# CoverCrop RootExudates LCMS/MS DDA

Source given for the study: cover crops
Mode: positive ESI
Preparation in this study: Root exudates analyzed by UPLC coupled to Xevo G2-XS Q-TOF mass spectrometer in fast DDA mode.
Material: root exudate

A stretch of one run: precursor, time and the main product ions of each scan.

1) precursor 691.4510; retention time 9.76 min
# ++, 5–25 %
87.0467 121.0647 121.0754 131.0786 134.0993 147.0843 165.0918 175.0953 177.1063 221.1403 259.2095 275.2449 278.2220 279.1609 303.2243 303.2380 321.2379 336.7185 527.3643 645.4057 691.4458
# +++, > 25 %
89.0606 89.0646 133.0843 133.0936 177.1173 233.1938 277.2172

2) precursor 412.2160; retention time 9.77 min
# ++, 5–25 %
111.0432 112.1113 115.0583 149.0193 161.0999 166.1206 183.0971 185.1311 200.1074 230.1084 230.1610 233.1338 234.1503 271.1494 297.2374 303.1353 303.2383 311.3019 312.2912 325.1695 346.2004 355.2468 367.2946 372.1693 376.2037 376.2914
# +++, > 25 %
297.0398 371.1631

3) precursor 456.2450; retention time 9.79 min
# +++, > 25 %
400.2032

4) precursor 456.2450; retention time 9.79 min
# +++, > 25 %
399.1803

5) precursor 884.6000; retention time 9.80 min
# +, ≤ 5 %
89.0585 89.0629 131.0692 175.0983 177.1122 219.1230 219.1351 221.1416 277.2167 277.2355 321.2437 353.2205 397.2441
# ++, 5–25 %
133.0871 867.5710 868.5696
# +++, > 25 %
884.5959

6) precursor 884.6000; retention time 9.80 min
# +, ≤ 5 %
89.0610 131.0730 133.0858 175.0910 175.1017 177.1123 219.1250 221.1386 277.2200 309.1949 321.2402 353.2141 353.2294 399.1965 756.4544
# ++, 5–25 %
867.5714 868.5695
# +++, > 25 %
884.5964

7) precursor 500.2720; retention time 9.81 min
# +, ≤ 5 %
500.2402
# +++, > 25 %
500.2960

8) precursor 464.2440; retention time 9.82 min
# ++, 5–25 %
121.0678 123.1213 147.0806 159.1066 189.0934 223.1091 236.1379 271.1743 329.2859 344.2736 365.2145 381.2218 382.1521 382.3366 393.1837 393.2589 393.3230 398.2594 403.3141 410.2179 411.3432 436.2079 447.2990
# +++, > 25 %
133.0888 214.0917 277.2290 376.3048 383.1679

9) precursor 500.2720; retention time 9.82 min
# +, ≤ 5 %
500.3576
# +++, > 25 %
500.2952

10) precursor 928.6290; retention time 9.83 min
# +, ≤ 5 %
87.0500 139.9192 265.1123 277.2180 293.1558 335.2186 371.1621 407.1443 409.2975 503.2894 549.2474 606.7157 637.9732 652.3152 808.0935 830.4189 833.6997 863.4451 864.9932 868.4229 883.9169 886.4782 888.4125 911.3225 911.6176 912.6157
# ++, 5–25 %
911.5799
# +++, > 25 %
928.6230

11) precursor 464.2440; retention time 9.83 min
# +++, > 25 %
91.0556 112.1137 121.0684 121.1142 123.1214 124.0870 133.0828 133.0935 142.0628 146.0939 151.0379 163.1180 167.1639 198.1451 208.1659 282.1657 295.1505 309.1654 318.1504 321.2686 326.8364 342.0683 365.1454 383.1537 405.2075 420.2924 424.3046 447.4249

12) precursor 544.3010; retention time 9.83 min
# +, ≤ 5 %
544.2637 544.3774
# +++, > 25 %
544.3209

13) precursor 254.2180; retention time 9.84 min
# +, ≤ 5 %
116.1082
# ++, 5–25 %
88.0755 102.0919 173.1732
# +++, > 25 %
172.1697

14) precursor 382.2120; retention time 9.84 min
# ++, 5–25 %
121.0632 163.0482 193.0148 207.0598 263.7276 354.2506
# +++, > 25 %
95.0907 97.0689 109.0611 120.0814 122.0324 148.1334 160.0368 198.1918 201.0645 231.0899 254.8875 257.1610 267.1257 277.1211 284.1447 300.1734 301.8905 327.1445 327.1576 332.6974 341.2092 341.6665

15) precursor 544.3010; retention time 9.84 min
# +++, > 25 %
112.1155 147.1296

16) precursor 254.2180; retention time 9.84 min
# ++, 5–25 %
88.0770 102.0922 173.1736
# +++, > 25 %
172.1695

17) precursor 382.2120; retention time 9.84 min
# ++, 5–25 %
67.0534 155.1180 163.1488 177.0906 178.1667 191.1173 200.0821 219.7456 237.0971 295.1746 298.3376 300.2064 323.2321 339.1209 341.1673 341.2132 342.2021
# +++, > 25 %
183.1587 198.1909 201.0681 252.1540 255.1684 294.1601 300.1636 326.1752 327.1305 327.1638 342.2482

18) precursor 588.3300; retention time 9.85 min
# +++, > 25 %
189.0971 192.1382 265.1034 277.2147 355.0871 400.2265 453.3198 491.3288

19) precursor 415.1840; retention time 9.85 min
# ++, 5–25 %
69.0297 100.0772 131.0596 147.1188 161.1446 164.1138 165.1096 205.1369 227.1846 234.1009 242.1521 257.0938 303.0991 354.1620 388.2442 397.3166
# +++, > 25 %
133.1010 155.0706 171.0099 189.0116 223.1689 233.0918 293.2355 301.1431 303.0800 303.1308 303.1418 304.0818

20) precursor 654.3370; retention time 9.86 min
# +, ≤ 5 %
89.0622 91.0538 131.0779 147.0732 152.0760 203.1106 205.1501 205.1834 212.1379 254.1494 271.2323 334.2786 343.1927 347.1682 348.1717 351.9393 391.2339 399.2795 441.3318 449.2803 455.2136 458.2971 496.8673 503.7120 555.3500 630.9531 638.3508
# +++, > 25 %
654.3439

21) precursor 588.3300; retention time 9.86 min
# +++, > 25 %
121.0706 166.0885 177.1149 230.1214 249.0315 292.1934 377.3350 415.2137 425.7714 426.7322 453.1675 476.3133 479.7712 507.3253

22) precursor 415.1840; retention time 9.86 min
# ++, 5–25 %
106.0750 112.1116 155.0777 155.0923 171.0087 223.1657 285.1330 293.1902 295.1820 301.1523 304.0954 356.6747 373.2556 374.2390 375.1929 379.1406 397.2782
# +++, > 25 %
113.1147 155.0664 189.0107 190.0837 223.1789 234.1060 271.2582 303.0784 303.0908 303.1297 333.2524

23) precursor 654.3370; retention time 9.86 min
# +, ≤ 5 %
145.1120 161.1255 203.1003 216.1304 218.1687 313.2324 347.1643 348.1783 367.0977 392.6664 395.9164 416.2442 476.2227 574.3302 591.3793 591.4669 591.6695 598.3449 601.3658 603.8971 618.3312 619.3774 639.8434 650.5620
# ++, 5–25 %
227.2021 339.1577
# +++, > 25 %
654.3363

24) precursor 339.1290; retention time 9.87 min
# +++, > 25 %
100.1136 107.0858 109.1055 126.0981 129.0787 133.0970 139.0689 142.9399 149.0950 171.1158 173.0754 207.0829 208.1450 209.1339 213.0730 213.1315 233.1256 257.1913 262.1143 266.1060 266.1164 279.1275 281.0450 281.0568 282.1528 291.1330 298.2253 335.1913

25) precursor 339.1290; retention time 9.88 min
# ++, 5–25 %
57.0691 85.1052 109.0649 109.1018 128.0661 149.0617 153.0639 156.0518 163.0996 163.1119 166.0749 181.0779 211.0514 211.0896 227.0734 227.1276 236.1235 239.1125 241.1490 250.9990 269.0851 298.2223 323.1847
# +++, > 25 %
100.0522 142.9403 183.0953 241.1337 264.1057

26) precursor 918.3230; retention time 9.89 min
# +, ≤ 5 %
207.0754 472.1814 619.1908 677.1910 767.2281 883.3310 885.3076
# ++, 5–25 %
207.0643 266.1174 413.1253 678.2296 825.2411 826.2452
# +++, > 25 %
265.1078 471.1673 677.2264 883.2823 884.2867

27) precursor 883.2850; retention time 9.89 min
# +, ≤ 5 %
133.0925 149.0290 292.2348 355.0780 355.0924 413.1196 413.1340 453.1563 471.1579 471.1786 601.1738 659.2161 663.6742 715.3039 734.7106 767.2037 825.2728 865.2904 867.5056 874.0328
# ++, 5–25 %
207.0682 247.0991 265.1081 825.2280 825.2518 826.2468 867.5437
# +++, > 25 %
883.2844

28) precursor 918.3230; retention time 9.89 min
# +, ≤ 5 %
825.2990
# ++, 5–25 %
207.0655 266.1116 413.1257 472.1747 619.1872 678.2263 825.2382 884.3259
# +++, > 25 %
265.1077 471.1679 677.2220 883.2829 884.2842

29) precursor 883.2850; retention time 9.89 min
# +, ≤ 5 %
149.0210 189.0579 207.0768 208.0746 221.1069 247.0901 277.2215 321.2516 355.0828 395.1200 413.1265 453.1629 471.1591 471.1752 619.1808 637.2971 640.3495 677.2158 767.2048 768.1721 867.5248 867.5670
# ++, 5–25 %
207.0671 247.1026 265.1096 825.2415 826.2476
# +++, > 25 %
883.2819

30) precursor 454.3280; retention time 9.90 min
# ++, 5–25 %
100.1117 111.0431 111.0504 112.1177 135.1167 136.9200 182.1519 182.1648 208.2052 208.2175 209.1910 209.2095 211.1551 226.2213 227.1989 309.2966 326.3169 327.3079 333.1603 336.2576 336.2845 372.1734 373.1633
# +++, > 25 %
128.0700 210.1523 308.2987 326.3050 333.1430
